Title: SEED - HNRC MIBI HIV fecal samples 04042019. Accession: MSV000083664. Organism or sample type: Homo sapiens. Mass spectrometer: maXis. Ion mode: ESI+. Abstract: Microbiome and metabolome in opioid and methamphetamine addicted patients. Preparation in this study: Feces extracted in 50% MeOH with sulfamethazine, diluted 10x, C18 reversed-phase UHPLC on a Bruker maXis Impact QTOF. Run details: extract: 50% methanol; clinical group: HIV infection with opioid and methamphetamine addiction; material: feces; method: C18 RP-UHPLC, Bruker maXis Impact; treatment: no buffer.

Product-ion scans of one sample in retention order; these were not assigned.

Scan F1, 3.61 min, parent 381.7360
m/z       相対強度
233.0739  304
187.0262  247
177.1163  798
159.0947  330
133.0877  1000
129.1096  298
124.0803  239
121.0887  301
120.0856  341
89.0616   670

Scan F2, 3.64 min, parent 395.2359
m/z       相対強度
393.2172  50
391.1975  45
375.2105  76
347.1761  50
221.1430  107
199.0969  56
177.1169  447
144.0800  131
134.0928  109
133.0890  854
131.0728  66
124.0834  95
120.0851  58
102.0697  46
89.0619   1000
87.0459   93
84.0818   62
73.0308   59

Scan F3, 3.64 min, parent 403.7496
m/z       相対強度
381.2074  178
321.1270  125
287.1530  73
277.1029  153
262.1275  68
251.0858  79
240.1155  128
233.0740  136
221.1436  117
207.0591  96
196.0911  66
189.0473  118
177.1163  465
166.0956  102
161.0690  63
144.0800  187
133.0889  1000
89.0618   682

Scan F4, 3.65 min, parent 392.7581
m/z       相対強度
391.2160  45
221.1430  49
178.1228  82
177.1165  350
144.0785  74
134.0912  43
133.0894  829
124.0837  103
120.0832  83
110.0719  35
102.0705  63
90.0681   36
89.0618   1000
87.0424   53
86.1010   61
80.0556   62
73.0295   96
71.0503   38

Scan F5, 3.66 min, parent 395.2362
m/z       相対強度
391.2072  61
195.1031  55
178.1187  55
177.1181  259
175.1030  48
144.0810  133
134.0917  74
133.0884  733
129.1049  59
124.0837  53
120.0823  157
102.0703  135
89.0612   1000
87.0488   55
86.0996   104
84.0820   47
80.0560   114
73.0313   67

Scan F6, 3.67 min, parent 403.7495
m/z       相対強度
402.2090  89
375.2122  85
305.1649  98
277.1022  155
251.0858  102
233.0739  248
189.0488  139
177.1138  266
175.1002  129
155.1013  84
133.0888  654
129.1069  126
120.0833  210
110.0751  111
102.0667  123
89.0622   1000
86.1002   92
84.0841   103

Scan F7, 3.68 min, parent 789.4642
m/z       相対強度
789.4628  1000
787.4213  15
767.4008  11
698.2482  11
657.3486  11
433.2539  13
272.1662  10
243.1403  10
242.1564  12
229.1588  21
215.1417  15
187.1509  11
181.0522  11
177.1188  17
166.0920  11
136.0763  14
129.1052  48
120.0824  17

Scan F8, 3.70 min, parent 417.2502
m/z       相対強度
331.1810  48
221.1439  89
188.0760  53
178.1174  48
177.1168  519
166.0949  41
146.0992  56
144.0801  229
134.0919  118
133.0892  1000
131.0730  56
124.0834  73
102.0707  68
90.0650   59
89.0616   946
87.0464   84
80.0554   68
73.0298   70

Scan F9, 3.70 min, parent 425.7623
m/z       相対強度
403.2183  105
375.2071  59
331.1772  56
277.1027  122
262.1305  75
240.1181  88
233.0749  140
221.1443  159
189.0485  105
177.1160  475
174.0781  59
144.0806  262
133.0890  1000
124.0832  81
120.0850  66
102.0703  119
89.0617   815
87.0451   56

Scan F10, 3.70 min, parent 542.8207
m/z       相対強度
494.2824  453
481.2764  298
437.2433  538
393.2184  333
349.1964  408
305.1660  296
261.1356  431
199.1034  317
177.1155  444
155.0737  472
136.0800  497
133.0878  928
129.1046  688
120.0846  520
110.0719  604
95.0513   487
89.0617   1000
86.0984   677

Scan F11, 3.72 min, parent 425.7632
m/z       相対強度
419.2392  148
403.2171  174
313.1594  221
233.1708  242
233.0751  248
221.1415  160
196.0910  211
189.0473  161
177.1168  705
166.0939  207
159.0951  139
144.0790  219
134.0946  151
133.0893  988
120.0839  1000
102.0698  160
90.0658   172
89.0614   888

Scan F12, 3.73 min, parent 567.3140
m/z       相対強度
567.3122  1000
565.3034  53
564.8096  86
564.3068  140
542.3038  19
481.2759  28
437.2454  24
393.2236  44
349.1901  50
305.1646  44
261.1371  44
243.1271  21
133.0888  62
129.1042  52
120.0836  29
111.0471  33
89.0622   38
87.0460   22

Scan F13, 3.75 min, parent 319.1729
m/z       相対強度
273.1652  35
259.1501  47
231.1560  43
195.0888  47
194.0860  609
177.0809  35
176.0748  191
167.0936  50
166.0901  712
149.0845  127
148.0792  1000
136.0790  42
135.0704  81
134.0630  187
132.0831  47
124.0784  33
106.0690  71

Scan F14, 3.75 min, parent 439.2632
m/z       相対強度
435.2350  39
331.1847  36
287.1509  41
221.1438  111
178.1213  67
177.1166  510
175.0988  34
166.0944  42
144.0795  173
134.0933  92
133.0892  933
124.0845  83
102.0693  131
90.0642   67
89.0620   1000
87.0462   76
80.0575   42
73.0301   70

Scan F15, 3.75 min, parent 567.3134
m/z       相対強度
567.3135  1000
565.3094  60
564.8054  59
564.3085  78
516.2906  69
437.2447  54
393.2216  71
261.1379  49
200.1458  49
177.1161  111
166.0916  56
155.0759  81
137.0631  55
133.0889  214
129.1045  97
120.0833  76
89.0623   209
86.0987   121

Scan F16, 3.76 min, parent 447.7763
m/z       相対強度
425.2319  73
419.2365  52
331.1826  61
262.1294  76
251.0868  54
240.1172  63
233.0774  86
221.1416  106
178.1198  56
177.1165  489
166.0943  139
144.0802  277
134.0932  52
133.0891  1000
131.0720  61
124.0838  69
102.0694  72
89.0615   797

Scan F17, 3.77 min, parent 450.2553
m/z       相対強度
450.2542  1000
448.2515  11
447.7488  44
447.2478  52
435.2315  9
425.2354  14
277.1037  9
233.0754  8
221.1427  18
218.1052  9
177.1168  70
166.0941  9
144.0797  40
134.0917  10
133.0893  106
120.0837  11
89.0618   87
86.0977   11

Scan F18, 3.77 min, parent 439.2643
m/z       相対強度
221.1426  107
178.1223  63
177.1160  454
146.0973  38
144.0798  117
134.0929  65
133.0888  903
131.0726  74
129.1043  39
124.0826  55
120.0828  44
117.0955  36
102.0705  131
90.0662   41
89.0618   1000
87.0463   99
80.0562   40
73.0294   70

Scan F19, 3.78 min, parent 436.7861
m/z       相対強度
435.2319  59
367.0554  69
347.1812  63
261.1354  115
221.1469  93
202.1268  63
177.1169  351
146.0634  77
144.0794  117
134.0949  75
133.0891  1000
124.0852  87
110.0738  109
102.0705  100
89.0613   809
86.0983   102
80.0560   64
73.0304   184

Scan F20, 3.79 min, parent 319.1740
m/z       相対強度
273.1687  41
259.1484  49
195.0884  66
194.0856  431
176.0743  136
167.0967  34
166.0902  702
149.0844  167
148.0791  1000
136.0790  39
135.0716  96
134.0628  155
126.0971  38
124.0791  39
107.0755  37
106.0658  35

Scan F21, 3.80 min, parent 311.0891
m/z       相対強度
311.0897  150
245.1097  83
230.0861  45
218.0280  79
173.0620  89
157.0843  67
156.0807  1000
156.0154  337
155.0723  61
154.0650  137
141.0564  46
127.0533  38
108.0470  419
92.0518   202

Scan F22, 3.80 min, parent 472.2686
m/z       相対強度
472.2686  1000
470.2617  13
469.7604  40
469.2604  43
345.1843  8
277.1065  6
240.1208  6
233.0755  6
221.1453  10
178.1208  5
177.1171  45
166.0946  17
144.0796  32
134.0920  7
133.0891  73
122.0653  7
89.0621   57
87.0461   5

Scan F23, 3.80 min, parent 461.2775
m/z       相対強度
435.2325  39
419.2340  37
331.1808  40
221.1437  90
199.0986  45
177.1163  565
175.1022  40
144.0804  189
134.0932  47
133.0892  1000
131.0708  41
124.0833  79
102.0700  119
90.0674   41
89.0618   957
87.0462   60
80.0561   73
73.0307   56

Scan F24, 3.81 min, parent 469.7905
m/z       相対強度
447.2466  94
345.1860  130
344.1833  448
343.1766  92
277.1036  62
265.1697  54
233.0748  73
221.1436  146
178.1189  60
177.1168  492
166.0940  170
155.1026  97
144.0802  400
134.0917  89
133.0896  1000
124.0839  80
89.0620   770
87.0458   59

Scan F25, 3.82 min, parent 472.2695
m/z       相対強度
472.2686  1000
470.7589  7
470.2624  18
469.7636  32
469.2587  43
345.1824  19
331.1808  9
277.1029  10
233.0766  8
221.1453  13
196.0910  9
188.1086  10
177.1165  48
166.0957  12
144.0811  33
134.0923  7
133.0890  78
89.0616   64

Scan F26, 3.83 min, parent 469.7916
m/z       相対強度
447.2497  92
345.1840  149
344.1807  974
343.1764  127
331.1811  89
277.1040  87
233.0747  86
221.1432  150
178.1208  77
177.1161  475
166.0938  144
156.0793  72
144.0803  285
134.0932  80
133.0893  1000
110.0740  75
89.0618   673
87.0455   89

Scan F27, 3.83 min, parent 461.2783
m/z       相対強度
419.2359  57
331.1826  64
221.1470  116
177.1175  474
166.0914  70
157.1382  78
155.1022  88
144.0807  241
134.0900  59
133.0891  971
131.0739  59
124.0831  58
102.0695  225
90.0666   58
89.0620   1000
87.0470   64
86.0987   113
73.0305   55

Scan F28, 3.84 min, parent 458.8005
m/z       相対強度
437.2500  85
298.1468  63
221.1445  91
177.1166  455
166.0924  167
157.1386  60
144.0793  93
136.0782  81
134.0906  99
133.0891  855
124.0855  75
120.0850  80
110.0735  105
102.0703  105
90.0632   65
89.0624   1000
87.0457   165
80.0569   109

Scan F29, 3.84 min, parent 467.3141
m/z       相対強度
345.1794  198
344.1814  1000
343.1739  151
285.1691  104
272.1481  63
205.0937  51
177.1175  211
166.0957  57
156.0805  141
146.1000  61
144.0796  68
133.0892  412
129.1050  65
120.0861  76
110.0734  66
102.0676  90
89.0620   357
86.0984   113

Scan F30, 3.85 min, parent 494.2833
m/z       相対強度
494.2827  1000
492.2761  10
491.7756  30
491.2747  26
221.1429  10
188.1069  6
178.1209  5
177.1170  38
166.0938  15
144.0805  33
133.0892  56
89.0616   45

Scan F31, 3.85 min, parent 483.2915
m/z       相対強度
221.1433  113
178.1207  51
177.1166  425
166.0923  78
155.1021  37
146.0975  38
144.0804  133
134.0939  70
133.0892  1000
131.0727  35
129.1053  37
124.0847  111
102.0701  102
90.0663   38
89.0620   784
87.0461   85
80.0562   65
73.0306   58

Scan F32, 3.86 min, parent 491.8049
m/z       相対強度
469.2601  74
233.0774  49
221.1441  162
218.1034  54
188.1075  78
178.1188  50
177.1166  554
166.0940  222
155.1033  57
144.0807  344
134.0924  60
133.0892  1000
124.0833  78
120.0844  52
102.0706  78
90.0657   68
89.0622   827
87.0465   87

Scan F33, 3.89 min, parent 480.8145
m/z       相対強度
360.1345  52
305.1631  53
268.1017  57
188.0734  63
177.1170  284
166.0920  113
159.1104  52
134.0942  99
133.0906  616
129.1049  115
124.0823  100
120.0847  61
102.0714  152
95.0649   60
89.0621   1000
87.0476   57
86.0980   86
84.0476   90

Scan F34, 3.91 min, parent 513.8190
m/z       相対強度
287.1557  47
265.1703  52
229.1646  56
221.1451  180
218.1054  46
188.1070  75
178.1186  102
177.1169  615
166.0940  198
144.0802  345
134.0920  67
133.0893  1000
131.0732  55
129.1067  59
124.0837  86
102.0695  85
89.0620   690
87.0463   80

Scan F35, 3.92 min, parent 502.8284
m/z       相対強度
435.2307  44
221.1445  99
188.1071  43
178.1222  47
177.1168  503
166.0933  64
144.0815  183
134.0923  76
133.0896  1000
131.0726  66
129.1052  44
124.0838  99
102.0697  114
90.0646   61
89.0622   784
87.0456   118
80.0560   67
73.0302   57

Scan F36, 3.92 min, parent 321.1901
m/z       相対強度
275.1825  102
261.1650  58
233.1706  98
196.1025  246
179.0939  54
178.0902  324
169.1083  56
168.1059  729
151.0994  128
150.0953  1000
137.0842  60
136.0794  557
134.1010  59
126.0952  265
122.0994  51
109.0872  70
108.0837  910
83.0881   151

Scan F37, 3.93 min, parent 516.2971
m/z       相対強度
516.2968  1000
514.2874  13
513.7897  26
513.2857  22
221.1437  17
177.1167  50
166.0958  15
144.0814  38
134.0919  8
133.0887  124
131.0723  11
129.1047  9
124.0827  16
110.0751  7
102.0690  10
90.0659   7
89.0625   83
84.0832   9

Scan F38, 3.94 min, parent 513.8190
m/z       相対強度
396.3347  35
221.1444  38
177.1172  230
166.0938  50
155.1039  75
146.0960  57
144.0818  58
133.0889  1000
131.0765  41
129.1058  34
124.0838  226
120.0829  60
102.0705  319
89.0621   723
87.0465   88
86.1002   43
80.0566   150
73.0303   44

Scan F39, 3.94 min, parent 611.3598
m/z       相対強度
611.3605  59
595.3535  48
594.3510  266
593.3493  579
486.2726  42
470.2687  67
469.2657  345
468.2621  1000
467.2531  69
466.2467  115
359.1686  69
345.1857  73
344.1816  428
343.1735  154
329.1586  50
301.1631  112
194.0858  36
180.1060  36

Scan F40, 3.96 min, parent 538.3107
m/z       相対強度
538.3104  1000
536.3031  9
535.8062  16
535.3041  22
221.1429  9
188.1073  7
177.1171  39
166.0946  17
144.0811  30
133.0893  53
89.0619   42

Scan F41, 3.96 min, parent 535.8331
m/z       相対強度
523.2901  43
265.1713  55
243.1273  47
221.1449  149
210.1223  56
188.1069  46
178.1211  72
177.1168  525
166.0937  247
144.0805  422
134.0919  56
133.0895  1000
131.0731  43
124.0863  46
122.0665  51
102.0703  80
89.0622   674
80.0567   52

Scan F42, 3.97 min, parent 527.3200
m/z       相対強度
525.2977  54
481.2711  46
221.1450  154
178.1198  44
177.1170  540
166.0933  98
155.1020  48
144.0804  277
134.0932  96
133.0894  1000
131.0736  77
124.0848  143
120.0840  49
110.0732  48
102.0691  111
89.0620   759
86.0991   70
73.0313   58

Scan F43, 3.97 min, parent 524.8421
m/z       相対強度
463.2658  58
287.1519  63
221.1440  90
178.1207  74
177.1172  570
166.0916  120
155.1012  76
144.0804  250
134.0928  96
133.0891  1000
129.1062  99
124.0843  74
120.0834  77
102.0707  143
90.0652   70
89.0624   909
87.0465   109
86.0996   66

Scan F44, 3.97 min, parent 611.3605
m/z       相対強度
594.3510  248
593.3471  629
591.3318  169
486.2685  111
485.2657  227
484.2584  114
470.2712  77
469.2652  363
468.2631  1000
467.2521  126
466.2455  434
456.2627  80
360.1750  315
359.1692  730
345.1900  96
344.1830  420
343.1748  169
301.1618  164

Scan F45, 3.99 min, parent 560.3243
m/z       相対強度
560.3240  1000
558.3195  10
557.8160  15
557.3168  23
221.1445  10
188.1072  8
177.1168  34
166.0945  17
144.0809  27
133.0892  57
89.0613   42

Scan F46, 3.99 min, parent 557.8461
m/z       相対強度
419.2376  46
375.2097  44
265.1688  49
221.1442  192
210.1228  65
188.1069  132
178.1191  83
177.1171  575
166.0946  344
146.0978  57
144.0806  511
134.0929  88
133.0896  1000
131.0736  47
129.1064  60
102.0685  53
90.0653   41
89.0620   573

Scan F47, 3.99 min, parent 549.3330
m/z       相対強度
331.1823  40
287.1550  39
265.1735  46
221.1449  148
188.1073  52
178.1208  74
177.1169  483
166.0946  149
155.1033  45
146.0977  38
144.0809  197
134.0922  94
133.0895  1000
131.0727  43
124.0840  87
102.0693  96
89.0618   685
87.0467   43

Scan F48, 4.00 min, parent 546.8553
m/z       相対強度
345.1346  41
221.1443  89
188.1063  43
178.1201  42
177.1169  449
175.1006  56
166.0939  87
155.1034  57
146.0973  36
144.0814  272
133.0894  1000
131.0736  94
124.0832  60
102.0689  70
90.0654   43
89.0621   617
87.0463   81
86.0981   48

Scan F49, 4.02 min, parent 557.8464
m/z       相対強度
221.1451  78
188.1073  63
177.1169  427
166.0945  151
155.1030  81
144.0822  180
134.0921  47
133.0893  1000
129.1040  76
124.0838  134
120.0834  76
111.0766  68
110.0746  64
102.0701  231
89.0621   684
86.0994   56
80.0575   135
73.0293   90

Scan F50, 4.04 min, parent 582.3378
m/z       相対強度
582.3377  1000
580.3337  8
579.8265  9
579.3304  19
221.1447  9
210.1216  5
188.1099  9
178.1187  5
177.1166  31
166.0944  23
144.0803  26
134.0924  7
133.0892  57
129.1062  6
89.0618   38

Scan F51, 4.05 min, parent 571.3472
m/z       相対強度
569.3310  47
547.3084  58
347.1748  44
221.1426  91
177.1152  357
166.0948  58
144.0805  109
134.0942  72
133.0894  1000
131.0743  50
129.1062  79
124.0881  43
120.0859  60
102.0691  98
90.0666   40
89.0622   558
86.0986   52
80.0560   62

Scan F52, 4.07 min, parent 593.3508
m/z       相対強度
593.3498  369
591.3340  108
470.2731  49
469.2688  174
468.2625  202
467.2534  41
466.2473  48
345.1859  221
344.1825  1000
343.1755  924

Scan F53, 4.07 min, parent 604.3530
m/z       相対強度
604.3525  1000
602.3418  11
601.8417  16
601.3425  20
343.1759  6
221.1447  18
210.1215  9
188.1093  11
177.1175  45
166.0945  21
144.0810  48
134.0928  9
133.0892  72
131.0741  6
129.1047  6
120.0830  5
89.0619   41
86.0987   6

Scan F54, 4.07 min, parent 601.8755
m/z       相対強度
435.2276  50
344.1849  46
343.1748  54
331.1813  56
265.1707  49
221.1444  182
199.0990  68
188.1088  154
178.1226  51
177.1168  520
166.0950  274
155.1017  45
144.0806  455
134.0919  98
133.0898  1000
124.0846  94
102.0707  71
89.0621   590

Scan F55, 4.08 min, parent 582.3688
m/z       相対強度
558.0359  78
455.2587  57
343.1732  78
177.1163  233
155.1028  112
146.0980  125
144.0838  63
134.0919  77
133.0892  1000
129.1046  98
124.0840  305
120.0842  93
102.0707  263
89.0618   615
87.0462   69
86.1006   57
80.0563   203
73.0330   81

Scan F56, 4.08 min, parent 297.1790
m/z       相対強度
286.1700  181
285.1678  1000
283.1501  214
271.1532  258
270.1443  170
269.1345  122
225.1439  235
212.1351  181
211.1288  419
180.1079  131
164.0761  390
136.0801  294
126.0931  189
125.0875  105
124.0776  280
110.0635  306
96.0838   120
83.0865   132

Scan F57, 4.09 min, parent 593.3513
m/z       相対強度
593.3506  344
591.3353  114
471.2823  64
470.2786  276
469.2697  172
468.2633  186
467.2539  38
466.2476  41
346.1917  45
345.1883  324
344.1830  1000
343.1760  933

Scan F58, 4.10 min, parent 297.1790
m/z       相対強度
286.1722  164
285.1692  1000
283.1529  189
272.1570  128
271.1517  224
270.1457  178
269.1361  124
225.1445  207
212.1350  170
211.1303  312
166.0901  189
164.0747  202
136.0802  179
126.0945  290
125.0855  152
124.0790  270
110.0626  173
83.0886   164

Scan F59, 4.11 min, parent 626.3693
m/z       相対強度
626.3668  1000
624.0514  47
623.3578  23
623.0491  187
594.3549  40
593.3486  127
506.2111  23
469.2667  48
468.2622  143
466.2479  59
344.1831  65
343.1736  28
301.1657  25
177.1175  35
166.0960  35
144.0810  53
133.0897  72
89.0623   58

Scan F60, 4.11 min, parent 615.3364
m/z       相対強度
615.3328  591
595.3640  180
493.2635  255
492.2606  1000
491.2526  255
490.2449  297
367.1729  292
366.1643  218
365.1578  365
327.1777  311
315.1776  407
281.1699  151
202.0897  599
190.0889  324
177.1176  155
148.0772  197
133.0903  329
89.0621   231
